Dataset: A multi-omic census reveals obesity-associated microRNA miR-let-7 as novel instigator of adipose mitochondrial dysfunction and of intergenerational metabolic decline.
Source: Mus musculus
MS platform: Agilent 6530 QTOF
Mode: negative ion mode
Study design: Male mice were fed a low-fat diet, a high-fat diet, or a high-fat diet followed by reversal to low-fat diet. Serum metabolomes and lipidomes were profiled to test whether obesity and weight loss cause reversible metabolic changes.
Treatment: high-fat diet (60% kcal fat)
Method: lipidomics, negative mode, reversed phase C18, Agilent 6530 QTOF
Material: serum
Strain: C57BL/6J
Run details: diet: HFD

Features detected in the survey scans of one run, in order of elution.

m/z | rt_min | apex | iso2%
309.179 | 5.55 | 1.5e3 | -
1660.168 | 5.56 | 1.3e3 | -
928.540 | 5.57 | 1.2e3 | -
297.085 | 5.58 | 1.1e3 | -
795.557 | 5.59 | 1.6e3 | -
335.220 | 5.59 | 1.5e3 | -
155.004 | 5.60 | 1.9e3 | -
203.030 | 5.60 | 1.6e3 | -
803.613 | 5.60 | 1.5e3 | -
1064.601 | 5.60 | 2.4e3 | 29
1058.583 | 5.60 | 1.7e3 | -
195.085 | 5.61 | 1.4e3 | -
253.033 | 5.62 | 1.7e3 | -
1140.587 | 5.62 | 1.3e3 | -
763.524 | 5.62 | 1.3e3 | -
365.032 | 5.62 | 1.1e3 | -
224.024 | 5.63 | 2.9e3 | -
269.093 | 5.63 | 1.9e3 | -
116.972 | 5.63 | 1.3e3 | -
575.433 | 5.63 | 1.1e3 | -
908.597 | 5.64 | 2.2e3 | -
101.002 | 5.64 | 1.8e3 | -
728.564 | 5.64 | 1.4e3 | -
1032.614 | 5.64 | 1.1e3 | -
373.010 | 5.65 | 1.8e3 | -
644.528 | 5.65 | 1.8e3 | -
435.345 | 5.65 | 1.2e3 | -
341.113 | 5.65 | 2.0e3 | -
453.394 | 5.65 | 2.0e3 | -
113.071 | 5.65 | 1.9e3 | -
551.031 | 5.65 | 1.4e3 | -
225.008 | 5.66 | 2.1e3 | -
422.130 | 5.66 | 1.9e3 | -
285.182 | 5.66 | 1.8e3 | -
269.245 | 5.66 | 1.8e3 | -
179.057 | 5.66 | 1.6e3 | -
113.989 | 5.66 | 1.3e3 | -
563.466 | 5.66 | 1.3e3 | -
219.006 | 5.66 | 1.2e3 | -
143.992 | 5.67 | 3.2e3 | -
